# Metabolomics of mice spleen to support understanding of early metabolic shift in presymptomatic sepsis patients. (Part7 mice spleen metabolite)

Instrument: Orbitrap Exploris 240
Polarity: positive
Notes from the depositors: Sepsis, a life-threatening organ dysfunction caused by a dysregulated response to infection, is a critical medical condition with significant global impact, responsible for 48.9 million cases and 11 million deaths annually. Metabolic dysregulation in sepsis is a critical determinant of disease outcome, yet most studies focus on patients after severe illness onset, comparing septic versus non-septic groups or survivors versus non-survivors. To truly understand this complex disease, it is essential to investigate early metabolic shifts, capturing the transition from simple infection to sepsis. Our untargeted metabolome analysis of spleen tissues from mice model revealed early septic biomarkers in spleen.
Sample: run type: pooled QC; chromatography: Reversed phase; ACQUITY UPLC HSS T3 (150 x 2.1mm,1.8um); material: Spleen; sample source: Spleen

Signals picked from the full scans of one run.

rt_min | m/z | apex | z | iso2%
7.89 | 534.255 | 9.9e5 | - | -
7.89 | 348.990 | 6.4e5 | - | -
7.89 | 350.987 | 5.8e5 | - | -
7.89 | 254.994 | 5.7e5 | - | -
7.89 | 98.984 | 5.6e5 | - | -
7.89 | 176.989 | 4.1e5 | - | -
7.90 | 392.228 | 4.8e5 | - | -
7.90 | 244.206 | 4.1e5 | - | -
7.91 | 376.260 | 2.6e6 | - | -
7.91 | 831.239 | 7.0e5 | - | -
7.91 | 755.855 | 6.6e5 | - | -
7.91 | 831.138 | 6.3e5 | - | -
7.91 | 923.374 | 4.9e5 | - | -
7.91 | 755.673 | 4.0e5 | - | -
7.91 | 923.706 | 3.4e5 | - | -
7.92 | 755.765 | 6.7e5 | - | -
7.92 | 831.340 | 4.7e5 | - | -
7.92 | 923.597 | 4.2e5 | - | -
7.92 | 308.186 | 4.0e5 | - | -
7.92 | 755.582 | 3.0e5 | - | -
7.93 | 202.180 | 7.5e5 | - | -
7.93 | 831.537 | 4.0e5 | - | -
7.93 | 830.937 | 3.7e5 | 2 | -
7.93 | 266.139 | 3.6e5 | - | -
7.93 | 755.945 | 3.0e5 | - | -
7.94 | 242.212 | 4.8e5 | - | -
7.96 | 620.291 | 7.5e5 | - | -
7.98 | 81.070 | 1.5e6 | - | -
7.98 | 225.149 | 1.4e6 | - | -
7.98 | 139.148 | 1.3e6 | - | -
7.98 | 97.101 | 6.1e5 | - | -
7.98 | 135.080 | 4.1e5 | - | -
7.98 | 277.179 | 3.7e5 | - | -
7.98 | 179.107 | 3.3e5 | - | -
7.98 | 369.384 | 3.2e5 | - | -
7.98 | 396.274 | 3.2e5 | - | -
7.99 | 249.185 | 6.7e5 | - | -
7.99 | 309.204 | 5.6e5 | - | -
7.99 | 177.127 | 5.1e5 | - | -
7.99 | 427.317 | 3.5e5 | - | -
7.99 | 187.148 | 3.3e5 | - | -
7.99 | 205.159 | 2.9e5 | - | -
8.01 | 209.154 | 1.3e6 | - | -
8.01 | 225.196 | 1.3e6 | - | -
8.01 | 228.269 | 7.9e5 | - | -
8.01 | 213.149 | 3.0e5 | - | -
8.02 | 360.324 | 2.9e6 | 1 | -
8.02 | 181.122 | 2.8e5 | - | -
8.03 | 376.298 | 5.7e5 | - | -
8.03 | 295.190 | 5.2e5 | - | -
8.03 | 318.281 | 4.4e5 | - | -
8.03 | 299.062 | 4.0e5 | - | -
8.03 | 446.238 | 3.7e5 | - | -
8.03 | 355.246 | 3.6e5 | - | -
8.04 | 198.185 | 8.0e5 | - | -
8.07 | 288.290 | 9.0e5 | 1 | -
8.07 | 227.201 | 7.1e5 | - | -
8.07 | 384.275 | 3.3e5 | - | -
8.08 | 302.269 | 1.2e6 | - | -
8.08 | 437.194 | 5.7e5 | - | -
8.08 | 119.086 | 4.3e5 | - | -
8.08 | 319.175 | 4.2e5 | - | -
8.08 | 251.173 | 3.5e5 | - | -
8.08 | 648.150 | 3.3e5 | - | -
8.09 | 249.206 | 1.9e6 | 1 | -
8.09 | 684.164 | 1.7e6 | 1 | -
8.09 | 171.138 | 4.8e5 | - | -
8.09 | 173.154 | 4.2e5 | - | -
8.09 | 271.188 | 3.8e5 | - | -
8.09 | 184.170 | 3.6e5 | - | -
8.09 | 223.169 | 2.9e5 | - | -
8.10 | 219.138 | 1.5e6 | 1 | -
8.10 | 254.211 | 4.6e5 | - | -
8.10 | 620.364 | 4.0e5 | - | -
8.11 | 230.248 | 8.4e5 | - | -
8.11 | 225.091 | 3.5e5 | - | -
8.12 | 217.122 | 7.1e5 | - | -
8.12 | 381.298 | 4.5e5 | - | -
8.12 | 214.253 | 4.3e5 | - | -
8.12 | 283.188 | 3.5e5 | - | -
8.13 | 171.102 | 1.9e6 | - | -
8.13 | 253.180 | 4.6e5 | - | -
8.13 | 331.217 | 3.2e5 | - | -
8.14 | 227.164 | 2.2e6 | 1 | -
8.14 | 209.154 | 1.7e6 | 1 | -
8.14 | 249.146 | 8.6e5 | - | -
8.14 | 129.055 | 7.5e5 | - | -
8.14 | 189.112 | 7.4e5 | - | -
8.14 | 706.328 | 4.6e5 | - | -
8.14 | 143.070 | 4.4e5 | - | -
8.14 | 430.347 | 4.1e5 | - | -
8.14 | 253.141 | 3.4e5 | - | -
8.14 | 111.044 | 3.0e5 | - | -
8.14 | 200.237 | 2.9e5 | - | -
8.15 | 277.180 | 9.9e5 | - | -
8.15 | 135.117 | 4.2e5 | - | -
8.15 | 177.127 | 3.6e5 | - | -
8.15 | 153.127 | 3.0e5 | - | -
8.15 | 219.174 | 2.9e5 | - | -
8.16 | 256.227 | 2.6e6 | 1 | -
8.16 | 278.209 | 1.2e6 | 1 | -
8.16 | 221.117 | 1.2e6 | - | -
8.16 | 290.269 | 1.1e6 | - | -
8.16 | 310.235 | 7.8e5 | - | -
8.16 | 135.080 | 6.0e5 | - | -
8.16 | 201.127 | 4.1e5 | - | -
8.16 | 294.206 | 3.8e5 | - | -
8.16 | 149.096 | 3.0e5 | - | -
8.18 | 172.170 | 2.1e6 | 1 | -
8.22 | 347.125 | 1.2e6 | 1 | -
8.22 | 311.128 | 4.6e5 | - | -
8.22 | 223.075 | 3.8e5 | - | -
8.23 | 230.248 | 4.9e5 | - | -
8.24 | 177.055 | 7.5e5 | - | -
8.24 | 129.127 | 3.4e5 | - | -
8.25 | 645.401 | 1.0e6 | - | -
8.25 | 239.162 | 8.8e5 | - | -
8.25 | 263.081 | 5.8e5 | - | -
8.25 | 251.128 | 4.6e5 | - | -
8.25 | 667.915 | 4.5e5 | - | -
8.26 | 601.375 | 1.3e6 | - | -
8.26 | 623.388 | 1.2e6 | 2 | -
8.26 | 557.850 | 1.1e6 | 2 | -
8.26 | 111.117 | 9.2e5 | - | -
8.26 | 304.300 | 7.7e5 | - | -
8.26 | 342.170 | 2.9e5 | - | -
8.28 | 513.322 | 1.7e6 | 2 | -
8.28 | 315.093 | 1.3e6 | - | -
8.28 | 337.075 | 1.1e6 | 1 | -
8.28 | 535.837 | 9.7e5 | 2 | -
8.28 | 229.143 | 7.3e5 | - | -
8.28 | 135.117 | 3.7e5 | - | -
8.28 | 99.008 | 3.3e5 | - | -
8.29 | 491.309 | 1.3e6 | 2 | -
8.29 | 469.296 | 8.6e5 | 2 | -
8.29 | 332.120 | 8.5e5 | - | -
8.29 | 224.062 | 7.9e5 | - | -
8.29 | 299.062 | 7.4e5 | - | -
8.29 | 447.283 | 6.9e5 | 2 | -
8.29 | 225.060 | 6.6e5 | - | -
8.29 | 298.082 | 5.7e5 | - | -
8.29 | 430.888 | 4.8e5 | - | -
8.29 | 425.270 | 4.6e5 | - | -
8.29 | 299.078 | 4.2e5 | - | -
8.29 | 288.253 | 3.9e5 | - | -
8.29 | 432.885 | 3.8e5 | - | -
8.29 | 832.505 | 3.3e5 | - | -
8.29 | 452.870 | 2.8e5 | - | -
8.30 | 288.290 | 1.6e6 | 1 | -
8.30 | 268.227 | 6.7e5 | - | -
8.30 | 744.453 | 4.9e5 | - | -
8.30 | 788.479 | 4.8e5 | - | -
8.30 | 700.427 | 4.8e5 | - | -
8.30 | 656.400 | 4.6e5 | - | -
8.30 | 568.347 | 3.1e5 | - | -
8.32 | 325.201 | 5.7e5 | - | -
8.32 | 689.427 | 4.6e5 | 2 | -
8.33 | 645.401 | 1.3e6 | 2 | -
8.33 | 667.414 | 7.7e5 | 2 | -
8.33 | 185.154 | 4.7e5 | - | -
8.33 | 337.271 | 3.9e5 | - | -
8.33 | 167.143 | 3.2e5 | - | -
8.33 | 267.157 | 2.8e5 | - | -
8.34 | 601.375 | 2.2e6 | 2 | -
8.34 | 623.388 | 2.1e6 | 2 | -
8.34 | 249.183 | 9.4e5 | - | -
8.34 | 153.127 | 3.1e5 | - | -
8.35 | 579.361 | 2.9e6 | 2 | -
8.35 | 189.073 | 1.4e6 | - | -
8.35 | 310.201 | 8.0e5 | - | -
8.35 | 209.190 | 7.6e5 | - | -
8.35 | 191.179 | 7.5e5 | - | -
8.35 | 297.204 | 5.9e5 | - | -
8.35 | 315.157 | 3.3e5 | - | -
8.36 | 469.296 | 2.7e6 | 2 | -
8.36 | 327.078 | 2.6e6 | 1 | -
8.36 | 294.206 | 1.1e6 | - | -
8.36 | 221.117 | 5.2e5 | - | -
8.36 | 920.559 | 4.6e5 | 1 | -
8.36 | 272.258 | 3.7e5 | - | -
8.38 | 447.283 | 2.0e6 | 2 | -
8.38 | 788.479 | 1.6e6 | 1 | 11
8.38 | 425.270 | 1.3e6 | 2 | -
8.38 | 832.505 | 1.1e6 | 1 | -
8.38 | 876.532 | 7.3e5 | 1 | -
8.38 | 403.256 | 6.1e5 | 2 | -
8.38 | 211.169 | 4.5e5 | - | -
8.39 | 656.401 | 2.0e6 | 1 | -
8.39 | 700.427 | 2.0e6 | 1 | 10
8.39 | 744.453 | 1.9e6 | 1 | 12
8.39 | 231.159 | 1.5e6 | 1 | -
8.39 | 175.096 | 7.3e5 | - | -
8.39 | 101.023 | 4.3e5 | - | -
8.39 | 119.034 | 4.1e5 | - | -
8.39 | 436.270 | 3.6e5 | - | -
8.39 | 269.173 | 3.3e5 | - | -
8.40 | 612.374 | 1.6e6 | 1 | -
8.40 | 568.348 | 1.2e6 | 1 | -
8.40 | 524.322 | 9.5e5 | 1 | -
8.40 | 480.296 | 5.9e5 | 1 | -
8.41 | 309.206 | 1.7e6 | 1 | -
8.42 | 367.257 | 4.7e5 | - | -
8.44 | 239.164 | 1.6e6 | 1 | -
8.44 | 183.102 | 5.1e5 | - | -
8.44 | 256.191 | 4.3e5 | - | -
8.44 | 330.227 | 3.7e5 | - | -
8.44 | 165.091 | 2.9e5 | - | -
8.45 | 310.201 | 7.8e5 | - | -
8.45 | 368.301 | 4.2e5 | - | -
8.45 | 205.159 | 3.8e5 | - | -
8.46 | 198.185 | 2.9e5 | - | -
8.47 | 301.249 | 5.9e5 | - | -
8.47 | 289.194 | 2.8e5 | - | -
8.48 | 291.196 | 1.2e6 | 1 | -
8.48 | 331.188 | 8.5e5 | 1 | -
8.48 | 165.055 | 3.7e5 | - | -
8.48 | 253.143 | 3.3e5 | - | -
8.51 | 365.278 | 6.0e5 | - | -
8.51 | 240.232 | 3.6e5 | - | -
8.52 | 280.248 | 7.4e5 | - | -
8.52 | 263.222 | 4.6e5 | - | -
8.52 | 315.135 | 3.7e5 | - | -
8.53 | 161.096 | 2.9e6 | 1 | -
8.53 | 277.180 | 2.7e6 | 1 | -
8.53 | 354.285 | 2.0e6 | 1 | -
8.53 | 203.107 | 1.7e6 | 1 | -
8.53 | 221.117 | 1.2e6 | 1 | -
8.53 | 238.144 | 5.9e5 | - | -
8.53 | 294.206 | 4.0e5 | - | -
8.53 | 320.243 | 3.6e5 | - | -
8.55 | 230.211 | 3.6e5 | - | -
8.62 | 235.169 | 1.1e6 | 1 | -
8.62 | 256.300 | 8.6e5 | 1 | -
8.65 | 353.266 | 3.1e5 | - | -
8.67 | 267.157 | 7.9e5 | - | -
8.67 | 189.112 | 6.8e5 | - | -
8.67 | 129.055 | 6.5e5 | - | -
8.67 | 87.044 | 5.8e5 | - | -
8.67 | 101.060 | 3.1e5 | - | -
8.69 | 332.279 | 4.9e5 | - | -
8.69 | 337.235 | 4.6e5 | - | -
8.69 | 297.243 | 4.6e5 | - | -
8.69 | 279.232 | 4.4e5 | - | -
8.69 | 315.253 | 3.4e5 | - | -
8.71 | 382.296 | 4.5e5 | - | -
8.72 | 315.264 | 8.2e5 | 1 | -
8.73 | 682.290 | 5.5e5 | - | -
8.75 | 219.174 | 3.3e5 | - | -
8.76 | 163.075 | 3.2e5 | - | -
8.77 | 212.201 | 5.6e5 | - | -
8.77 | 177.127 | 3.4e5 | - | -
8.77 | 279.204 | 3.3e5 | - | -
8.77 | 98.984 | 3.1e5 | - | -
8.77 | 211.109 | 2.8e5 | - | -
8.81 | 429.340 | 2.0e6 | - | -
8.81 | 202.078 | 1.9e6 | 1 | -
8.81 | 540.269 | 1.6e6 | 1 | -
8.81 | 841.653 | 1.5e6 | - | -
8.81 | 376.293 | 1.2e6 | - | -
8.81 | 467.239 | 1.2e6 | 1 | -
8.81 | 879.551 | 9.2e5 | - | -
8.81 | 213.149 | 8.5e5 | - | -
8.81 | 863.587 | 8.1e5 | 1 | -
8.81 | 868.656 | 4.9e5 | 1 | -
8.81 | 412.336 | 4.6e5 | - | -
8.81 | 457.357 | 4.4e5 | - | -
8.81 | 107.588 | 3.5e5 | - | -
8.81 | 394.303 | 2.8e5 | - | -
8.83 | 315.301 | 1.9e6 | - | -
8.83 | 444.362 | 1.2e6 | 1 | -
8.83 | 451.276 | 9.6e5 | 1 | -
8.83 | 316.321 | 8.2e5 | - | -
8.83 | 267.172 | 6.9e5 | - | -
8.83 | 203.086 | 6.3e5 | - | -
8.83 | 581.232 | 5.6e5 | - | -
8.83 | 413.320 | 4.5e5 | - | -
8.83 | 474.353 | 4.3e5 | - | -
8.83 | 513.244 | 4.2e5 | - | -
8.83 | 503.290 | 3.4e5 | - | -
8.83 | 497.272 | 3.2e5 | - | -
8.83 | 613.169 | 2.9e5 | - | -
8.84 | 783.553 | 1.5e6 | 1 | -
8.84 | 349.258 | 6.8e5 | - | -
8.85 | 310.310 | 1.3e6 | - | -
8.85 | 257.211 | 1.3e6 | 1 | -
8.85 | 366.285 | 8.0e5 | - | -
8.85 | 387.214 | 6.2e5 | - | -
8.86 | 335.125 | 1.4e6 | 1 | -
8.86 | 310.201 | 3.2e5 | - | -
8.87 | 248.258 | 4.1e5 | - | -
8.87 | 351.099 | 3.1e5 | - | -
8.88 | 163.039 | 1.7e6 | 1 | -
8.88 | 265.216 | 5.2e5 | - | -
8.88 | 195.102 | 4.7e5 | - | -
8.88 | 311.314 | 3.1e5 | - | -
8.89 | 266.209 | 1.3e6 | 1 | -
8.89 | 269.248 | 4.6e5 | 1 | -
8.89 | 223.096 | 3.9e5 | - | -
8.89 | 332.292 | 3.3e5 | - | -
8.92 | 361.222 | 1.9e6 | 1 | -
8.92 | 383.204 | 8.5e5 | - | -
8.92 | 281.173 | 4.1e5 | - | -
8.94 | 129.055 | 5.8e5 | - | -
8.94 | 203.128 | 3.8e5 | - | -
8.94 | 411.094 | 3.0e5 | - | -
8.95 | 297.082 | 2.7e6 | - | -
8.95 | 222.183 | 1.3e6 | - | -
8.95 | 223.064 | 1.2e6 | - | -
8.95 | 371.101 | 7.7e5 | 1 | -
8.95 | 167.055 | 7.5e5 | - | -
8.95 | 298.082 | 6.0e5 | - | -
8.95 | 299.079 | 3.8e5 | - | -
8.95 | 299.062 | 3.6e5 | - | -
8.95 | 149.045 | 3.4e5 | - | -
8.98 | 181.050 | 4.9e5 | - | -
8.98 | 317.115 | 4.6e5 | - | -
8.98 | 359.291 | 3.3e5 | - | -
8.99 | 233.211 | 5.2e5 | - | -
9.01 | 185.117 | 2.1e6 | 1 | -
9.01 | 129.055 | 4.0e5 | - | -
9.01 | 217.143 | 2.8e5 | - | -
9.02 | 399.235 | 6.4e5 | - | -
9.02 | 277.237 | 2.9e5 | - | -
9.02 | 359.243 | 2.9e5 | - | -
9.04 | 271.227 | 1.4e6 | 1 | -
9.04 | 285.242 | 8.1e5 | 1 | -
9.06 | 297.204 | 2.6e6 | 1 | -
9.07 | 191.086 | 1.8e6 | 1 | -
9.07 | 233.190 | 9.8e5 | - | -
9.07 | 275.222 | 7.6e5 | - | -
9.07 | 292.285 | 7.4e5 | - | -
9.07 | 275.258 | 6.8e5 | - | -
9.08 | 355.215 | 3.4e5 | - | -
9.08 | 406.297 | 3.0e5 | - | -
9.09 | 380.301 | 2.1e6 | 1 | -
9.09 | 719.491 | 8.7e5 | 1 | -
9.09 | 397.237 | 6.2e5 | 1 | -
9.09 | 392.281 | 5.9e5 | 1 | -
9.09 | 357.244 | 4.9e5 | - | -
9.09 | 375.255 | 3.3e5 | - | -
9.11 | 321.167 | 6.6e5 | - | -
9.12 | 297.082 | 4.5e5 | - | -
9.13 | 200.201 | 1.2e6 | 1 | -
9.14 | 416.367 | 1.5e6 | 1 | -
9.14 | 363.320 | 3.6e5 | - | -
9.14 | 421.323 | 2.8e5 | - | -
9.16 | 834.392 | 3.3e5 | - | -
9.16 | 834.510 | 2.9e5 | - | -
9.18 | 247.227 | 8.3e5 | - | -
9.19 | 440.268 | 2.5e6 | 1 | -
9.19 | 423.241 | 6.3e5 | - | -
9.19 | 709.334 | 4.6e5 | - | -
9.20 | 336.311 | 2.0e6 | 1 | -
9.20 | 443.205 | 2.0e6 | 1 | -
9.20 | 421.223 | 1.2e6 | 1 | -
9.20 | 416.268 | 1.2e6 | 1 | -
9.20 | 319.284 | 8.5e5 | - | -
9.20 | 459.179 | 7.9e5 | - | -
9.20 | 467.205 | 3.0e5 | - | -
9.21 | 291.253 | 1.2e6 | 1 | -
9.21 | 308.280 | 5.9e5 | - | -
9.21 | 427.267 | 5.8e5 | 1 | -
9.21 | 709.186 | 4.1e5 | - | -
9.21 | 326.378 | 4.1e5 | - | -
9.22 | 787.926 | 6.0e5 | - | -
9.22 | 335.279 | 5.8e5 | - | -
9.22 | 787.983 | 5.3e5 | - | -
9.22 | 352.306 | 5.2e5 | - | -
9.22 | 396.332 | 3.6e5 | - | -
9.22 | 255.232 | 3.5e5 | - | -
9.23 | 273.185 | 1.4e6 | 1 | -
9.24 | 746.615 | 7.7e5 | - | -
9.24 | 746.404 | 5.7e5 | - | -
9.24 | 788.093 | 4.8e5 | 1 | -
9.24 | 834.156 | 4.4e5 | - | -
9.24 | 709.285 | 3.8e5 | - | -
9.24 | 788.262 | 3.2e5 | - | -
9.25 | 834.333 | 4.4e5 | - | -
9.25 | 834.098 | 4.2e5 | - | -
9.25 | 747.666 | 3.2e5 | - | -
9.25 | 746.878 | 3.1e5 | - | -
9.25 | 746.353 | 3.1e5 | - | -
9.25 | 835.392 | 2.9e5 | - | -
9.26 | 313.178 | 2.7e6 | 1 | -
9.26 | 571.418 | 2.5e6 | 1 | -
9.26 | 359.243 | 1.9e6 | 1 | -
9.26 | 292.248 | 1.3e6 | 1 | -
9.26 | 394.280 | 1.2e6 | 1 | -
9.26 | 746.562 | 1.2e6 | - | -
9.26 | 787.870 | 7.5e5 | - | -
9.26 | 834.275 | 5.8e5 | - | -
9.26 | 468.308 | 4.7e5 | - | -
9.26 | 318.244 | 4.7e5 | - | -
9.26 | 788.203 | 4.6e5 | - | -
9.26 | 323.200 | 4.0e5 | - | -
9.26 | 301.218 | 3.7e5 | - | -
9.26 | 746.721 | 3.7e5 | - | -
9.26 | 746.826 | 3.6e5 | - | -
9.26 | 415.210 | 3.4e5 | - | -
9.26 | 675.605 | 3.3e5 | - | -
